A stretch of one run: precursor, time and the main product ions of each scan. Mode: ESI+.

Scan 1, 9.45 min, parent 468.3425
109.101 7
111.115 5
151.076 100
152.080 18
173.061 5
175.116 5
175.148 5
177.091 13
177.160 6
189.088 5
191.108 19
203.109 8
205.122 6
213.086 8
221.118 11
225.045 7
231.137 13
243.055 9
321.277 21
371.083 6
389.092 9
431.347 8

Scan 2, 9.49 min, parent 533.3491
123.047 10
136.075 8
151.080 10
153.091 8
179.114 8
217.210 9
230.010 8
244.070 7
267.193 7
271.046 10
280.319 7
291.183 8
297.163 7
314.157 8
323.217 9
337.207 8
341.303 7
390.249 7
467.345 8
473.328 100
474.329 24
475.331 10

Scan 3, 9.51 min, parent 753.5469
151.077 3
165.091 11
168.102 3
180.099 2
191.111 3
328.153 4
425.338 5
426.354 4
532.411 3
590.420 3
592.435 100
593.438 35
594.442 6
608.425 5
610.360 3
610.448 20
611.457 9
612.452 3
717.520 7
718.523 3
733.513 5
751.550 3

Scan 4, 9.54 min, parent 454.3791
109.101 4
113.062 3
121.099 3
131.086 3
137.063 4
151.050 3
151.077 3
159.118 3
165.089 5
173.108 100
174.113 12
175.149 5
189.162 3
190.140 3
197.052 3
201.162 5
213.168 3
247.161 3
270.144 3
309.214 3
325.169 3
454.378 11

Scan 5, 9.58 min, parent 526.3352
95.084 7
119.089 6
137.099 7
155.016 5
164.084 14
165.092 100
166.097 14
175.113 6
177.094 6
189.129 6
201.127 5
205.126 10
216.187 4
217.115 5
221.151 6
231.139 7
245.155 5
307.827 4
308.295 7
337.202 5
428.361 22
429.365 6

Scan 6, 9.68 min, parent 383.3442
109.027 2
123.043 2
135.046 2
159.099 2
160.098 6
173.110 10
174.107 2
187.119 4
215.153 2
243.186 2
247.950 2
257.197 2
259.155 2
271.200 2
285.176 2
303.186 3
311.199 2
322.312 2
343.217 2
355.216 2
364.352 2
383.341 100

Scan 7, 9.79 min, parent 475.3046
137.098 7
151.036 6
154.020 5
163.149 5
165.090 19
166.097 5
173.132 6
177.091 5
179.106 5
191.108 5
215.060 6
217.192 5
251.048 100
251.178 6
252.047 8
307.066 5
307.109 79
308.111 15
363.172 59
364.180 5
419.233 6
472.354 6

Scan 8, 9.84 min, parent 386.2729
131.046 3
135.045 100
136.047 8
145.064 3
149.063 3
157.065 4
159.084 3
161.063 11
173.055 3
173.107 4
175.076 5
177.090 4
187.114 3
201.095 3
267.166 4
285.180 4
286.177 3
303.185 10
313.177 8
319.190 3
383.340 6
384.348 10

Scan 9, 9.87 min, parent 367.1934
116.976 28
131.000 27
140.986 13
143.000 15
145.014 22
148.966 33
157.018 15
158.996 16
161.012 13
170.999 25
173.012 26
174.990 100
176.984 26
177.008 23
181.053 13
185.011 18
189.007 64
191.002 27
203.024 18
299.132 24
301.148 21
319.151 21

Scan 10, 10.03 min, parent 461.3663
135.080 10
149.096 15
164.083 10
165.092 92
166.097 21
178.099 13
191.071 12
191.108 18
203.108 100
204.113 14
205.123 13
207.035 12
223.065 36
225.044 89
226.045 13
229.123 22
281.053 14
285.011 12
299.064 78
300.063 11
426.348 10
444.361 12

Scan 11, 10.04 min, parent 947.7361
321.276 3
484.353 32
485.360 100
486.363 31
487.371 4

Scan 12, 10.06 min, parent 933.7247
165.090 3
269.158 3
277.113 2
294.285 3
321.280 3
355.221 2
466.080 2
469.325 4
470.339 20
471.231 3
471.344 33
472.343 8
473.379 3
482.337 2
483.335 2
484.358 9
485.291 4
485.362 100
486.362 36
487.368 8
518.375 2
532.109 2

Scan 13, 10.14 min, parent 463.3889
107.088 4
133.104 4
135.080 4
137.097 7
149.097 22
150.100 7
164.085 9
165.092 100
166.096 25
177.095 4
178.102 9
179.108 5
187.115 3
189.092 4
190.100 4
203.108 12
204.113 5
205.123 64
206.129 15
299.061 4
300.061 4
444.360 9

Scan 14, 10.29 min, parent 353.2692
131.000 59
140.985 24
143.001 25
145.017 20
149.012 24
153.023 34
157.016 49
161.011 20
167.038 16
170.991 19
174.990 83
176.986 25
181.054 28
183.032 18
184.988 18
185.013 61
187.005 21
189.006 100
191.005 34
199.025 51
201.024 22
203.023 43

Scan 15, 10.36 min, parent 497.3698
95.090 71
109.107 57
135.119 58
149.061 94
150.051 64
163.082 57
169.083 56
208.113 74
211.138 57
224.171 57
251.213 55
293.182 59
322.338 60
324.237 57
329.201 82
338.117 64
396.384 56
459.669 60
462.176 55
475.276 58
495.308 69
495.351 100

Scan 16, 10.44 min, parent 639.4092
177.083 7
181.087 7
181.124 20
186.081 8
229.080 7
242.034 7
304.928 6
311.155 8
313.277 7
326.303 6
335.053 7
346.316 6
357.273 7
367.135 8
367.190 8
377.154 6
474.251 6
547.336 9
607.339 6
622.404 6
623.408 7
639.401 100

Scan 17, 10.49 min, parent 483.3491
85.032 5
139.073 3
145.101 3
182.042 3
203.072 3
227.077 3
245.231 3
253.138 3
257.090 3
276.933 3
307.160 3
319.259 6
321.277 30
322.281 7
329.247 3
335.260 4
342.953 3
377.805 3
480.403 12
481.318 7
481.363 44
483.348 100

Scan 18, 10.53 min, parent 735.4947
149.103 3
178.229 3
184.075 10
266.193 2
278.768 2
310.267 2
325.198 2
337.273 2
367.028 2
371.292 2
409.260 2
411.194 2
436.283 2
470.928 3
500.377 2
571.382 3
576.445 2
677.486 2
732.455 3
732.530 2
733.457 3
735.484 100

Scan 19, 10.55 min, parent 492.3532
95.087 12
149.132 6
151.977 6
165.090 5
185.048 5
191.174 6
192.048 100
193.050 14
194.042 7
203.113 6
219.133 5
258.057 6
269.259 5
277.217 7
281.135 5
314.157 5
322.355 5
359.199 5
456.338 23
457.332 15
474.304 5
474.347 21

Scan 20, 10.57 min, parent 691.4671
111.109 2
122.106 1
184.001 1
184.073 12
200.984 1
259.126 2
261.192 1
275.168 2
324.947 1
349.268 3
363.197 2
364.141 1
379.233 1
391.234 2
399.052 1
421.197 1
451.194 1
467.138 1
606.294 1
633.462 4
653.306 1
691.461 100

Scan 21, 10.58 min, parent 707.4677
151.073 3
174.207 2
184.074 5
191.116 4
205.126 2
317.156 3
328.156 3
329.159 4
365.264 5
367.256 4
375.252 2
379.300 2
385.275 4
385.663 2
460.407 2
581.369 4
582.300 3
582.381 100
583.383 37
584.387 9
705.488 3
707.460 38

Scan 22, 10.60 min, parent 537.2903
184.074 10
187.117 9
247.175 6
284.288 6
294.178 10
307.202 7
311.190 20
312.195 11
332.161 6
337.201 7
371.239 6
422.236 7
435.247 6
437.275 11
463.252 11
508.260 7
509.228 7
509.297 49
510.299 18
521.256 11
522.262 12
537.287 100

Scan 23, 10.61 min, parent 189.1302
115.055 7
116.064 6
131.052 5
131.087 18
132.090 6
133.099 13
141.072 6
145.063 6
146.071 5
149.098 5
150.957 6
156.098 4
159.081 100
160.084 18
161.087 5
161.137 7
173.098 6
174.104 67
175.108 18
176.111 5
179.967 4
189.127 18

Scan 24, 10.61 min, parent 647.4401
111.082 2
183.228 2
184.069 3
207.121 2
216.010 2
223.052 2
307.195 2
316.194 2
321.208 2
339.224 4
340.219 2
343.198 2
349.171 2
368.184 2
395.234 2
474.241 2
502.239 2
567.289 2
589.430 7
590.425 5
595.307 2
647.433 100

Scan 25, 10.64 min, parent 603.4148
119.085 8
133.098 7
143.084 8
147.083 8
157.102 12
165.093 9
171.119 11
183.118 11
189.125 7
197.133 8
203.143 7
209.135 7
221.154 11
223.148 11
233.153 7
235.149 8
237.157 9
303.197 7
352.239 9
365.249 7
545.400 7
603.410 100

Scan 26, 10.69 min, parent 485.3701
137.099 23
153.060 22
174.139 23
187.075 21
191.152 22
202.077 21
211.149 40
221.132 24
221.910 21
238.933 23
280.300 21
288.194 22
317.071 21
321.219 23
321.278 100
322.280 70
343.196 26
355.164 28
371.835 21
427.273 21
442.353 23
483.360 84

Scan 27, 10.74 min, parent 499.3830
105.073 9
137.056 5
137.133 5
159.120 7
181.081 5
209.117 6
215.132 5
219.069 4
238.069 4
263.168 4
291.154 5
303.194 5
321.288 6
374.297 6
399.245 5
431.049 5
482.324 6
483.343 11
484.336 4
497.254 6
497.347 10
499.376 100

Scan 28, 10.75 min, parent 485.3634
186.065 3
187.069 2
227.110 2
321.277 80
322.281 20
323.285 4
482.364 2
483.348 10
485.360 100

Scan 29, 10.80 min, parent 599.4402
121.102 4
157.101 4
159.114 3
165.091 7
185.132 3
203.143 5
207.139 4
209.136 3
221.155 11
233.155 4
255.181 3
287.201 3
303.194 4
319.196 30
320.198 6
325.213 3
337.205 100
338.210 21
339.214 3
352.240 5
355.216 6
360.222 3

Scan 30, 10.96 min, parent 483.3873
97.061 2
125.006 3
131.001 2
133.105 2
162.006 2
177.136 2
180.083 2
192.107 3
194.122 3
209.072 2
214.164 2
279.192 2
297.284 2
306.957 2
319.261 2
321.263 2
356.094 2
451.353 4
453.375 3
465.364 2
481.367 11
483.380 100

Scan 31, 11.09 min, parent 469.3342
129.097 7
163.796 6
188.048 14
189.116 6
190.081 7
197.075 6
206.154 6
237.113 9
267.156 7
283.034 6
289.804 7
296.125 6
302.266 6
348.111 6
403.996 8
413.830 7
451.319 43
452.247 10
452.320 19
459.340 6
467.420 6
469.328 100

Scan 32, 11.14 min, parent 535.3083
94.073 6
105.035 6
109.106 5
119.083 6
134.103 5
135.118 5
142.025 5
149.134 8
151.079 5
155.005 5
169.012 5
177.162 5
183.055 5
196.078 5
247.169 6
269.117 5
272.100 5
311.219 31
337.204 12
363.273 8
533.384 9
535.304 100

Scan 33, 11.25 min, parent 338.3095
100.077 17
112.079 17
125.099 7
139.013 7
140.980 9
152.994 7
171.005 7
172.004 7
173.012 7
174.995 9
181.009 8
187.006 8
189.007 12
203.032 9
204.976 7
215.024 8
288.864 7
294.282 18
310.852 8
320.296 7
329.204 7
338.306 100

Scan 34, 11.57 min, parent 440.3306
112.998 2
121.097 3
135.122 1
151.113 1
158.034 18
159.040 2
160.053 3
165.088 2
176.044 2
199.074 2
221.091 1
223.098 1
235.131 1
280.216 1
302.178 1
305.244 2
305.280 12
306.282 3
422.316 2
437.194 1
438.222 2
440.326 100

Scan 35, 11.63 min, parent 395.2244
116.972 23
131.000 24
143.002 21
144.996 16
145.017 26
148.963 29
158.996 21
167.035 16
170.994 27
173.012 32
174.991 100
176.987 33
177.007 35
181.053 20
185.010 36
187.028 21
189.006 74
191.001 28
199.027 17
203.021 20
213.044 15
217.041 16

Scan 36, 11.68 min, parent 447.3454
95.087 3
109.102 3
123.082 6
135.079 3
137.097 3
149.095 9
150.068 5
151.076 100
152.082 10
163.112 4
165.093 32
166.094 5
173.096 4
175.111 4
177.092 6
189.094 3
189.125 3
191.108 31
192.114 3
203.107 4
205.124 11
400.332 5

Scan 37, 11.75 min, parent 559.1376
183.118 2
223.064 4
224.070 3
225.063 7
226.054 3
227.038 2
268.990 2
283.185 2
287.013 4
299.057 4
300.066 2
301.067 3
303.056 2
305.018 2
309.204 2
316.281 2
356.072 2
357.058 3
358.073 2
359.080 3
373.093 2
559.132 100

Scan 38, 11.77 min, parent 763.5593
145.099 4
173.133 4
184.047 4
184.073 100
185.078 16
186.080 4
199.148 4
245.156 8
259.167 4
261.185 4
287.200 4
309.257 41
310.261 11
319.247 6
337.254 19
338.257 6
355.264 88
356.268 33
357.278 18
373.271 32
374.278 10
391.285 8

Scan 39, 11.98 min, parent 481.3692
109.105 2
140.984 3
144.106 2
157.984 2
167.976 3
183.023 2
185.021 2
199.028 2
209.874 2
238.933 2
244.889 3
250.056 3
279.937 2
294.936 3
334.964 2
342.978 2
345.978 2
387.866 2
421.171 2
453.081 2
479.344 5
481.365 100

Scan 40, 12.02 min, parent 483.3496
111.042 1
117.069 2
149.132 2
153.123 1
157.021 1
169.979 2
181.085 2
193.010 1
203.016 2
209.089 2
227.103 1
245.114 1
250.888 1
283.936 1
287.983 2
311.182 1
339.144 1
357.232 2
463.169 1
481.248 1
481.364 19
483.345 100

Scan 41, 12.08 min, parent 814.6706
184.075 18
481.364 100
482.370 26
483.340 3
483.363 4
485.356 2
812.564 2

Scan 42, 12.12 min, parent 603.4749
109.104 3
125.097 3
145.103 3
147.078 3
151.111 3
165.075 3
173.130 3
221.152 5
236.161 3
252.120 3
321.211 25
323.220 3
339.154 4
339.221 100
340.227 28
357.158 3
357.233 19
358.233 6
362.235 7
587.456 4
600.449 5
601.427 6

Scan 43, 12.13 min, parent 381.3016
116.985 30
130.999 31
140.984 21
142.998 23
144.994 19
153.022 53
157.016 28
167.035 26
169.013 22
170.996 37
174.993 61
176.986 24
181.055 33
185.010 68
187.007 25
189.006 100
191.002 47
199.027 63
203.021 40
213.043 22
217.040 25
239.058 23

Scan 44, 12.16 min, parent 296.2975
81.072 6
86.096 16
93.065 5
95.087 4
123.082 4
133.071 5
156.130 4
183.158 4
201.044 5
208.950 4
227.233 5
230.257 4
233.069 4
244.117 5
249.109 4
252.122 5
269.115 4
281.027 4
281.730 5
283.031 4
296.293 100

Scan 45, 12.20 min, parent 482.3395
165.094 7
186.069 17
187.071 11
188.083 5
191.106 5
205.078 6
219.076 5
227.044 4
227.105 49
227.225 5
228.103 13
241.104 5
245.108 4
254.916 4
268.116 4
319.261 54
320.265 19
326.301 5
467.314 4
479.365 6
480.348 6
482.338 100

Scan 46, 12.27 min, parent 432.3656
150.068 25
151.076 100
152.081 17
163.073 2
164.080 2
165.089 2
175.079 4
177.089 5
189.092 4
191.107 26
192.112 3
205.121 3
414.350 52
415.352 17
416.359 2

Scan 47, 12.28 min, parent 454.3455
107.090 2
152.078 2
153.085 2
166.084 2
172.050 16
174.069 2
179.181 2
199.147 2
202.893 2
213.090 5
227.097 2
237.150 2
237.184 2
243.222 2
301.827 2
305.282 16
306.289 2
307.294 2
329.068 2
347.262 2
356.308 2
454.341 100

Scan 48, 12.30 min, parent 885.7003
454.342 100
455.346 34
456.349 5
885.691 11

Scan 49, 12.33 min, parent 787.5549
184.073 70
185.076 3
357.278 2
358.280 2
395.253 11
396.258 3
397.269 2
415.281 4
524.503 7
525.509 3
784.575 1
787.546 100

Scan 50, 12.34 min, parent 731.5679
105.069 4
135.116 4
145.107 4
147.076 4
147.125 5
155.084 4
163.147 6
175.148 5
184.075 57
189.162 4
193.123 4
195.141 4
215.182 7
229.194 4
243.210 6
247.169 6
261.178 5
289.148 6
339.274 10
355.266 7
357.281 100
358.285 23

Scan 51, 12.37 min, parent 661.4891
119.086 6
127.036 5
147.119 6
197.183 6
201.121 5
284.817 6
287.199 7
291.164 5
328.928 5
332.982 5
335.174 5
343.216 5
345.127 5
357.275 5
363.126 5
379.769 5
394.867 5
402.149 5
440.374 5
579.324 6
599.494 5
661.483 100

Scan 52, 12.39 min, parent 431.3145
107.052 6
119.084 7
150.068 36
151.076 100
151.114 4
152.081 14
161.051 4
163.075 4
164.084 5
165.096 10
165.160 4
177.089 9
189.091 14
191.076 6
191.108 38
205.117 9
272.974 5
369.208 4
414.302 8
414.348 19
415.356 9
431.315 7

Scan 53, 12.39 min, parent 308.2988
81.072 8
98.060 6
124.078 18
126.090 6
140.112 6
141.958 5
150.199 6
160.976 6
163.082 7
164.810 6
168.077 5
181.046 9
185.093 8
202.858 7
213.974 6
215.040 6
218.874 8
236.883 10
261.112 6
268.887 6
277.154 6
308.295 100

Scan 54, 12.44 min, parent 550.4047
117.062 6
165.091 100
166.095 15
166.143 5
167.097 7
176.113 6
178.106 5
234.293 6
236.228 8
273.014 7
327.162 6
371.226 6
374.311 6
377.264 7
405.257 5
422.330 6
487.394 6
504.154 6
530.427 5
533.440 5
547.406 8
548.369 6

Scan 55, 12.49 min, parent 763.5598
184.073 98
185.079 18
195.133 6
201.161 7
215.181 7
235.169 8
309.259 22
310.264 8
319.242 5
337.254 30
338.259 6
339.266 8
353.244 4
355.264 100
356.264 24
357.278 40
358.285 10
373.272 35
374.281 6
727.523 10
728.528 6
746.538 5

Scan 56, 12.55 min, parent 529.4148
137.056 5
149.099 5
165.070 6
165.096 5
185.053 4
191.156 4
201.131 4
217.025 4
221.116 4
269.098 4
279.066 4
289.084 5
297.133 6
301.206 5
380.078 5
401.292 4
416.455 4
447.356 5
509.254 5
512.425 5
527.433 19
529.408 100

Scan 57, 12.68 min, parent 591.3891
107.087 6
142.938 36
203.111 6
204.049 55
205.055 8
206.035 9
206.064 100
207.067 13
215.178 5
218.063 11
262.137 6
307.077 57
308.075 24
309.068 5
321.084 8
470.342 84
471.347 15
472.344 8
498.341 6
573.365 10
574.398 11
591.381 9

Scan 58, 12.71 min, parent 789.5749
117.092 2
184.074 100
185.076 8
397.268 6
415.292 2
786.593 3
787.595 2

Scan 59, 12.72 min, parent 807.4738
138.056 13
144.062 5
168.071 7
180.104 36
184.074 100
185.077 7
186.076 14
187.077 4
204.086 31
205.091 6
244.131 5
301.154 50
302.159 8
357.272 4
461.196 10
462.206 6
489.311 4
501.308 7
502.315 5
584.264 8
666.397 6
790.470 7

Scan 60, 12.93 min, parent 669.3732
286.027 21
287.031 5
288.025 6
306.280 100
307.283 22
318.053 14
319.054 4
320.051 4
346.089 6
364.094 8
366.099 3
390.112 2
622.032 3
669.364 12

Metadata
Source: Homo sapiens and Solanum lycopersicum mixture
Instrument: maXis
Study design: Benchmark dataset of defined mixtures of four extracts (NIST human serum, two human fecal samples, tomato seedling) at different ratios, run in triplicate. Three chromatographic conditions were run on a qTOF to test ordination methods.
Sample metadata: material: mixture of human serum (NIST SRM 1950), human fecal extracts and tomato seedling extract; serum percent: 0; extract: 70/30 methanol/water, SPE Oasis HLB
Study: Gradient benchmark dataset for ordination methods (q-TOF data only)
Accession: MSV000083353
